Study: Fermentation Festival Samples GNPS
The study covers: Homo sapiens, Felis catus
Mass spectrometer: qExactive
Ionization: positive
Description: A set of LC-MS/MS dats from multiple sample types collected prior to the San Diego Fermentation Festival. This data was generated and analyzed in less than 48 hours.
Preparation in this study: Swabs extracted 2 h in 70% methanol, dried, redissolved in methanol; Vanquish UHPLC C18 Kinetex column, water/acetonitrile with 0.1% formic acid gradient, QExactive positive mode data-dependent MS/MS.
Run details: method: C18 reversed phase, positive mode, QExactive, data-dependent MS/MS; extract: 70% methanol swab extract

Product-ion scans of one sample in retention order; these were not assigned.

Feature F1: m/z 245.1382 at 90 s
large, 15-100%: m/z 101.0602 125.0600 125.0962 135.0804 151.1115 163.1114 167.1065 189.1122 191.1064 209.1170 245.1359
small, 0-15%: m/z 105.0340 107.0860 111.0807

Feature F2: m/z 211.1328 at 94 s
large, 15-100%: m/z 109.0650 125.0598 133.1012 135.0802 151.1115 153.0908 169.1221 175.1117 193.1217 200.9184 211.1319
small, 0-15%: m/z 109.1014 165.1273 193.0844

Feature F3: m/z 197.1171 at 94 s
large, 15-100%: m/z 107.0858 109.0649 109.1013 119.0856 123.0806 133.1010 137.0597 137.0959 151.0752 151.1115 161.0961 179.0704 179.1064 197.1160

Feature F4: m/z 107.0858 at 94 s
large, 15-100%: m/z 105.0701 107.0859
small, 0-15%: m/z 105.0450

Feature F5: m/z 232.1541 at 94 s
large, 15-100%: m/z 133.1015 151.1116 179.1064 197.1175
small, 0-15%: m/z 108.9588 109.1011 115.0393 139.0748 155.1064 215.1277

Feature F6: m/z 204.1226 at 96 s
large, 15-100%: m/z 123.0806 139.9820 141.0908 151.0753 169.0857 187.0963
small, 0-15%: m/z 101.0242 105.0702 107.0859 125.0959 134.1046 142.8334 143.1066 197.1097

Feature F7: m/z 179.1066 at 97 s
large, 15-100%: m/z 105.0702 119.0857 133.1010 147.0441 151.0753 161.0959 179.1064
small, 0-15%: m/z 119.0492 133.0647 137.0598 137.0958 151.1117 155.9751 161.0596

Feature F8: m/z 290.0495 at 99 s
large, 15-100%: m/z 223.0443 231.0123 249.0234 267.0338
small, 0-15%: m/z 107.0857 116.9663 195.0127 207.0125 209.1533 218.0805 221.0287 230.1390 267.0601 272.1284

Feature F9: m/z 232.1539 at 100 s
large, 15-100%: m/z 133.1011 151.1116 179.1063 197.1169 215.1275
small, 0-15%: m/z 109.1016 115.0392 117.0548 119.0855 129.0553 137.0960 161.0954 174.1289 214.1424

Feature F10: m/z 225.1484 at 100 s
large, 15-100%: m/z 107.0860 119.0856 121.1012 123.0805 123.1169 125.0961 139.0753 147.1166 149.0959 161.1321 165.1272 167.1066 189.1275 207.1377

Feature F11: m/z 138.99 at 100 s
large, 15-100%: m/z 115.9701
small, 0-15%: m/z 111.0442 111.0807 114.9712 121.0285 121.0646 121.1014

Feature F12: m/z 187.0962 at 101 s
large, 15-100%: m/z 123.0805 141.0909 151.0752
small, 0-15%: m/z 101.0238 105.0702 107.0859 125.0962 127.0756 163.9400 169.0859 187.0966

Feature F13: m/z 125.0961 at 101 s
large, 15-100%: m/z 107.0857 125.0962
small, 0-15%: m/z 105.0700 107.0493 109.0652 110.9227 114.9713

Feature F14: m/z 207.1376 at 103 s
large, 15-100%: m/z 123.0804 149.0959 207.1377
small, 0-15%: m/z 105.0701 107.0858 119.0857 121.1013 131.0854 147.0806 147.1165 161.0956 161.1323 165.1273 189.1270

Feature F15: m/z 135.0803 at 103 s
large, 15-100%: m/z 107.0491 107.0858 135.0803
small, 0-15%: m/z 105.0702 108.0894 109.0649 114.8640 115.0407 117.0701 119.0853

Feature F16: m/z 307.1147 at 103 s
large, 15-100%: m/z 307.1145
small, 0-15%: m/z 109.0654 123.0800 138.9223 179.0695 208.1409 245.1123 249.1107 261.9926 277.0204 277.0541 289.1403 295.0281 295.0624

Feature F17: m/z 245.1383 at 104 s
large, 15-100%: m/z 107.0857 125.0599 125.0961 167.1065 171.1013 189.1119 209.1164 227.1276 245.1374
small, 0-15%: m/z 101.0600 105.0336 109.0652 111.0805 123.0805

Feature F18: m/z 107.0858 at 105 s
large, 15-100%: m/z 105.0702 107.0858
small, 0-15%: m/z 105.0452

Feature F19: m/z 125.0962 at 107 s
large, 15-100%: m/z 107.0858 125.0962
small, 0-15%: m/z 105.0703 107.0492 109.0651 119.0597

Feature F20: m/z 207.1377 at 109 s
large, 15-100%: m/z 123.0805 149.0960 207.1377
small, 0-15%: m/z 105.0702 107.0859 119.0856 121.1011 137.0959 147.0804 147.1168 161.0961 161.1324 165.1272 189.1270

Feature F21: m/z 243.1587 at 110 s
large, 15-100%: m/z 101.0600 107.0858 109.0651 119.0857 121.1013 123.0805 125.0962 143.1065 149.0960 151.0755 167.1065 189.1273 207.1018 207.1377

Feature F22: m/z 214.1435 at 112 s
large, 15-100%: m/z 155.1065 168.1383 196.1326 214.1434
small, 0-15%: m/z 109.1015 119.0858 137.0961 154.1226 173.0126 178.0945 179.1071 190.9847 191.0219 196.1068

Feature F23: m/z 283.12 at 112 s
large, 15-100%: m/z 265.1407
small, 0-15%: m/z 123.0434 165.0918 183.1025 187.1123 189.0917 205.1218 207.1002 223.1326 225.1118 229.1229 247.1318

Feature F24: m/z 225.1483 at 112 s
large, 15-100%: m/z 107.0858 109.0650 119.0856 121.1013 123.0805 125.0962 139.0752 149.0959 161.1321 165.1272 167.1065 179.1425 189.1271 207.1377

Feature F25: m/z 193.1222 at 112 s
large, 15-100%: m/z 105.0703 107.0858 119.0857 133.0645 133.1009 135.0803 141.9782 147.0799 147.1166 161.0594 165.1272 169.9730 175.1115 193.1219

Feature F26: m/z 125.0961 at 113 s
large, 15-100%: m/z 107.0858 125.0962
small, 0-15%: m/z 105.0701 107.0499 109.0650

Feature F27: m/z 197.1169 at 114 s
large, 15-100%: m/z 107.0858 109.0648 109.1014 119.0856 123.0802 127.1115 133.1013 137.0601 137.0961 151.1116 161.0957 179.0704 179.1066 197.1166

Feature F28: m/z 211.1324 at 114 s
large, 15-100%: m/z 107.0858 109.0651 125.0598 125.0960 133.1011 135.0804 147.1165 153.0909 165.0908 165.1273 175.1116 193.1221 200.9184 211.1310

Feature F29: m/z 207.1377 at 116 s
large, 15-100%: m/z 149.0960 207.1377
small, 0-15%: m/z 105.0702 107.0858 109.0650 119.0857 121.1013 123.0805 147.0804 147.1165 161.0959 161.1325 165.1273 189.1273

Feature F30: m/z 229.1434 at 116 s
large, 15-100%: m/z 109.1014 125.0599 153.0907 165.0912 165.1268 169.0857 183.1013 193.1221 200.9183 229.1413
small, 0-15%: m/z 141.0908 193.0858 211.0965 218.9295

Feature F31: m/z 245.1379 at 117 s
large, 15-100%: m/z 107.0860 125.0962 189.1119 227.1268 245.1374
small, 0-15%: m/z 109.0651 123.0803 135.0803 153.0909 171.1011 199.0441 209.1173 221.9939 227.0581

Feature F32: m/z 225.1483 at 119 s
large, 15-100%: m/z 107.0858 109.0651 119.0857 121.1013 123.0805 125.0962 137.0960 139.0752 149.0960 161.1323 165.1273 167.1064 189.1271 207.1377

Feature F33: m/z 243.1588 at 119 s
large, 15-100%: m/z 101.0600 107.0857 109.0651 119.0857 121.1013 123.0805 125.0962 143.1067 149.0960 153.0910 167.1066 189.1272 207.1017 207.1376

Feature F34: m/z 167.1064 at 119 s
large, 15-100%: m/z 105.0338 107.0858 109.0650 121.1013 125.0963 131.0854 149.0597 149.0960 167.1065
small, 0-15%: m/z 105.0702 121.0648 123.0807 139.1115 143.9756

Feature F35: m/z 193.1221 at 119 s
large, 15-100%: m/z 105.0702 107.0858 119.0856 133.1012 135.0802 147.0804 147.1167 151.1115 157.1014 161.0596 165.1275 169.9731 175.1115 193.1220

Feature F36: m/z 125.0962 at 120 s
large, 15-100%: m/z 107.0858 125.0962
small, 0-15%: m/z 105.0704 107.0491 109.0652

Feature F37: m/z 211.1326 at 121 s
large, 15-100%: m/z 107.0858 109.0650 125.0598 125.0962 133.1011 135.0804 149.0598 151.1117 153.0909 165.1273 175.1115 179.0701 193.1221 211.1306

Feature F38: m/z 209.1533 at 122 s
large, 15-100%: m/z 107.0858 109.0651 109.1014 121.1013 123.0805 125.0961 133.1011 145.1010 149.0960 151.1117 153.0909 173.1324 191.1429 209.1538

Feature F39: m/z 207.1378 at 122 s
large, 15-100%: m/z 149.0960 207.1377
small, 0-15%: m/z 105.0702 107.0858 109.0650 119.0857 121.1013 123.0805 131.0855 147.0803 147.1168 161.0960 165.1272 189.1273

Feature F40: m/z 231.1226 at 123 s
large, 15-100%: m/z 111.0806 121.1012 129.0910 139.0751 149.0958 157.0858 171.1165 173.0958 175.0964 213.0431 213.1114 231.1221
small, 0-15%: m/z 131.0855 167.1064

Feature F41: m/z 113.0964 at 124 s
large, 15-100%: m/z 113.0963
small, 0-15%: m/z 105.9731

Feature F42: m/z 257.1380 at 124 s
large, 15-100%: m/z 111.0807 181.1221 257.1360
small, 0-15%: m/z 109.0650 116.9664 121.1015 123.0804 125.0961 141.0912 153.0913 179.1069 199.0961 221.1173 221.1530

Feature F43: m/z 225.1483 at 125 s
large, 15-100%: m/z 107.0857 111.0807 119.0856 121.1012 123.0804 125.0961 137.0961 139.0752 147.1166 149.0959 161.1322 165.1271 189.1273 207.1377

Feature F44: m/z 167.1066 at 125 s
large, 15-100%: m/z 105.0338 107.0858 109.0650 121.1013 149.0960 167.1065
small, 0-15%: m/z 105.0701 121.0650 123.0806 125.0962 131.0856 139.1117 143.9749 149.0599

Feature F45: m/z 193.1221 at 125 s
large, 15-100%: m/z 105.0701 107.0857 119.0492 119.0857 133.0647 133.1010 135.0802 147.0802 147.1166 157.1011 161.0595 175.1115 193.1220
small, 0-15%: m/z 169.9730

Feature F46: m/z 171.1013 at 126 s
large, 15-100%: m/z 107.0858 125.0961 143.1065 153.0908 171.1012
small, 0-15%: m/z 101.0965 109.0650 109.1015 111.0443 111.0805 135.0803 150.0617 153.1267 159.0671

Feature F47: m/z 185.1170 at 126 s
large, 15-100%: m/z 107.0858 121.1013 123.1169 125.0597 139.1116 149.0960 167.1065 185.1166
small, 0-15%: m/z 105.0697 109.0651 111.0808 125.0960 131.0851 153.0548

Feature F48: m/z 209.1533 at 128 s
large, 15-100%: m/z 107.0857 109.0650 109.1014 121.1013 123.0805 125.0961 133.1011 149.0959 151.1115 153.0909 173.1323 191.1063 191.1430 209.1534

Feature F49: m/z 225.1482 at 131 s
large, 15-100%: m/z 107.0858 123.0805 125.0961 137.0960 147.1166 149.0960 167.1065 189.1272 207.1377
small, 0-15%: m/z 111.0807 119.0856 121.1013 161.1324 165.1273

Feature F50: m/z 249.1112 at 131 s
large, 15-100%: m/z 159.0803 187.0751 249.1113
small, 0-15%: m/z 129.0699 131.0856 157.0647 161.0959 171.0802 189.0908 191.1064 204.0780 221.1168 231.0543 231.1014

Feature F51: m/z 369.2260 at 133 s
large, 15-100%: m/z 369.2246
small, 0-15%: m/z 295.1500 351.1761 351.2140

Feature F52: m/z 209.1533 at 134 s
large, 15-100%: m/z 107.0857 109.1014 121.1013 123.0805 125.0961 133.1012 135.0804 149.1323 151.1116 173.1324 191.1428 209.1535
small, 0-15%: m/z 105.0702 109.0650

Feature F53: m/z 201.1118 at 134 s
large, 15-100%: m/z 109.1013 113.0963 119.0856 123.0804 137.0960 141.0909 147.0799 155.1055 165.0908 201.1113
small, 0-15%: m/z 173.1169 183.1016 183.1375 195.9431

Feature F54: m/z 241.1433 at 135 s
large, 15-100%: m/z 107.0858 109.0651 121.1013 123.0805 125.0961 137.0960 163.1115 165.0908 181.1219 194.9430 205.1221 223.0436 223.1321 241.1410

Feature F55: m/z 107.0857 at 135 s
large, 15-100%: m/z 105.0702 107.0858
small, 0-15%: m/z 105.0451

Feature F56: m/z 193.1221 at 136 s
large, 15-100%: m/z 105.0703 107.0856 119.0857 133.0647 133.1012 135.0804 135.1168 147.0804 147.1167 161.0597 165.1272 175.1117 175.1479 193.1221

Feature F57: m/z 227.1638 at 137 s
large, 15-100%: m/z 107.0857 109.1014 121.1012 123.0805 125.0961 127.0754 127.1117 133.1012 149.1324 151.1116 173.1323 191.1427 209.1535
small, 0-15%: m/z 205.0905

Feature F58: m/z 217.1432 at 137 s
large, 15-100%: m/z 107.0858 125.0961 217.1430
small, 0-15%: m/z 101.0966 105.0698 111.0443 143.0965 143.1063 155.0697 157.1004 173.0807 193.9471

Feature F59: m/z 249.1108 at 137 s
large, 15-100%: m/z 159.0802 187.0752 249.1111
small, 0-15%: m/z 129.0699 131.0854 161.0957 171.0799 189.0908 189.1268 191.1064 204.0779 221.1168 231.1014 231.1370

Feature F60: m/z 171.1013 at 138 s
large, 15-100%: m/z 107.0858 125.0961
small, 0-15%: m/z 101.0963 105.0702 109.0650 109.1013 111.0445 111.0806 117.0701 135.0802 150.0618 151.0698 153.0908 171.1005

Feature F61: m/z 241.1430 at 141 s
large, 15-100%: m/z 107.0858 109.0650 121.1012 123.0808 125.0961 163.1113 165.0910 181.1220 183.1014 194.9434 205.1221 223.1324
small, 0-15%: m/z 145.1010 217.9590

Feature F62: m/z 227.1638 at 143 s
large, 15-100%: m/z 107.0858 109.1014 121.1012 123.0805 125.0961 127.1117 133.1011 149.1322 151.1116 173.1322 191.1428 209.1534
small, 0-15%: m/z 127.0754 169.1220

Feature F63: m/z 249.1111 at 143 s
large, 15-100%: m/z 159.0802 187.0751 249.1118
small, 0-15%: m/z 129.0698 131.0855 157.0647 161.0959 171.0802 189.0907 199.0750 204.0779 221.1167 227.1036 231.1012

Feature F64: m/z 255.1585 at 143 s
large, 15-100%: m/z 105.0337 109.0649 127.0752 137.0960 149.0959 155.1065 161.0958 177.0909 179.1066 191.1064 195.1012 219.1381 237.1482 255.1568

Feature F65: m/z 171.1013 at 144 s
large, 15-100%: m/z 107.0857 125.0961
small, 0-15%: m/z 101.0602 101.0964 105.0704 109.0650 109.1016 111.0442 111.0805 117.0700 135.0803 139.0385 153.0908 171.1012

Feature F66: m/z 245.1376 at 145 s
large, 15-100%: m/z 107.0858 125.0961 171.1013 189.1119 227.1273 245.1375
small, 0-15%: m/z 109.1014 121.1012 135.0804 139.1116 143.1067 153.0908 163.1115 227.0580

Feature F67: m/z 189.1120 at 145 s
large, 15-100%: m/z 107.0858 125.0961 189.1118
small, 0-15%: m/z 105.0702 119.0858 131.0855 135.0805 137.9868 143.1066 145.1010 153.0909 161.0960 165.9813 171.1013

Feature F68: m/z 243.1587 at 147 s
large, 15-100%: m/z 107.0858 109.0650 125.0961 143.1065 149.0958 207.1375
small, 0-15%: m/z 111.0807 119.0857 123.0805 127.0750 137.0959 161.0954 165.1273 179.1064

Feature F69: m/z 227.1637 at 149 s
large, 15-100%: m/z 109.1014 123.0805 127.1117 149.1324 151.1115 191.1428 209.1532
small, 0-15%: m/z 107.0858 121.1013 125.0961 133.1011 167.1427 169.1219 173.1323

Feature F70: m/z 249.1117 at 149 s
large, 15-100%: m/z 159.0802 187.0751 249.1115
small, 0-15%: m/z 129.0699 131.0855 157.0647 161.0958 171.0799 189.0907 199.0750 204.0778 216.0775 221.1167 231.1010

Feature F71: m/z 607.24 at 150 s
large, 15-100%: m/z 445.1826 607.2349
small, 0-15%: m/z 189.0518 190.0599 307.1511 323.1454 429.1511 444.1748

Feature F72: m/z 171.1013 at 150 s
large, 15-100%: m/z 107.0858 125.0961
small, 0-15%: m/z 101.0964 105.0698 109.0653 109.1014 111.0443 111.0806 117.0702 135.0803 139.0392 151.0695 153.0913

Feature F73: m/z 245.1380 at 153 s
large, 15-100%: m/z 107.0858 125.0961 171.1013 189.1120 227.1273 245.1378
small, 0-15%: m/z 109.1014 111.0807 116.9662 135.0803 143.1064 153.0908 163.1117 199.0440

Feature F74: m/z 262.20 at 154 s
large, 15-100%: m/z 109.1013 123.0804 125.0961 127.1118 151.1116 191.1428 209.1534 227.1639
small, 0-15%: m/z 121.1012 133.1009 153.0909 173.1325 191.1063 227.1304

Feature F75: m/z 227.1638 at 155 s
large, 15-100%: m/z 109.1013 123.0805 125.0961 133.1010 151.1116 191.1428 209.1534
small, 0-15%: m/z 107.0856 121.1013 127.1116 149.1323 153.0907 169.1220 173.1322

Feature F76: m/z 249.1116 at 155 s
large, 15-100%: m/z 159.0802 187.0752 249.1117
small, 0-15%: m/z 129.0698 131.0855 157.0646 161.0958 171.0800 173.0596 189.0907 199.0751 204.0779 221.1164 231.1013

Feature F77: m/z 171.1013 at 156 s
large, 15-100%: m/z 107.0858 125.0961
small, 0-15%: m/z 101.0964 105.0701 109.0649 109.1014 111.0444 111.0811 117.0700 135.0802 143.1068 153.0909 171.1011

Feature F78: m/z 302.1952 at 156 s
large, 15-100%: m/z 167.1065 209.1170 249.1481 267.1587
small, 0-15%: m/z 121.1014 123.0806 149.0960 181.0492 185.1169 189.1271 191.1063 197.1169 207.1376 231.1377

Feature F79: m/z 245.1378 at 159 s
large, 15-100%: m/z 107.0857 125.0961 171.1012 189.1118 227.1273 245.1378
small, 0-15%: m/z 109.1014 111.0807 117.0698 121.1014 135.0802 143.1063 153.0907 227.0587

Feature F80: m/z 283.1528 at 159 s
large, 15-100%: m/z 283.1510
small, 0-15%: m/z 101.0599 123.0804 125.0597 137.0960 147.0799 163.1116 165.0908 183.1012 205.1219 207.1015 223.1319 247.1326 265.1428

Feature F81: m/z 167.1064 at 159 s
large, 15-100%: m/z 107.0857 109.0650 121.1013 125.0962 149.0960 167.1064
small, 0-15%: m/z 105.0338 105.0700 109.1013 125.0597 131.0850 139.1116 149.0235 149.1325

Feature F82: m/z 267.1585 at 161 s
large, 15-100%: m/z 191.1064 209.1169 249.1480 267.1576
small, 0-15%: m/z 101.0599 121.1012 123.0806 125.0597 149.0959 167.1064 189.1271 197.1171 207.1378 231.1376

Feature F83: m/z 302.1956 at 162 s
large, 15-100%: m/z 167.1064 209.1169 231.1376 249.1481 267.1585
small, 0-15%: m/z 121.1012 123.0805 125.0962 141.0908 189.1272 191.1063 197.1171 207.1376 245.0692

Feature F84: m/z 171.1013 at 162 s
large, 15-100%: m/z 107.0858 125.0961
small, 0-15%: m/z 101.0601 101.0964 105.0702 109.0652 111.0443 111.0806 117.0702 135.0802 153.0911 171.1013

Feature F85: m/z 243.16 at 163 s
large, 15-100%: m/z 105.0702 107.0858 109.1014 111.0805 119.0855 123.1168 133.1013 137.1323 139.0751 147.1166 165.1273 183.1377 207.1376 225.1475

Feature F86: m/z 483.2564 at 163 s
large, 15-100%: m/z 149.0596 181.0491 483.2564
small, 0-15%: m/z 123.0424 137.0232 141.0547 199.0603 233.0780 247.0076 273.0241 281.1362 351.1767 425.2146 465.2494

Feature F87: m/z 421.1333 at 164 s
large, 15-100%: m/z 233.0756 269.0493 293.0857 323.1114 341.1221 359.1326 377.1431 383.1638
small, 0-15%: m/z 125.0960 189.1119 251.0388 275.0749 279.0699 403.1231

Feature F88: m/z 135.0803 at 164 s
large, 15-100%: m/z 107.0858 135.0803
small, 0-15%: m/z 105.0702 107.0493 109.0649 115.0544 117.0701

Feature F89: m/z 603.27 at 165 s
large, 15-100%: m/z 245.0692 263.0797 415.1632
small, 0-15%: m/z 185.0414 227.0582 397.1530 433.1723 440.1443 441.1508

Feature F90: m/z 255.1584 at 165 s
large, 15-100%: m/z 105.0338 107.0857 109.0648 123.0806 125.0597 141.0907 149.0596 149.0958 169.0857 191.1064 209.1166 219.1020 219.1371 237.1476

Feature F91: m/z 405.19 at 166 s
large, 15-100%: m/z 163.0751 167.0701 193.0856 405.1873
small, 0-15%: m/z 107.0493 131.0492 133.0645 147.0438 151.0750 161.0596 179.0701 181.0857 187.0747 387.1287
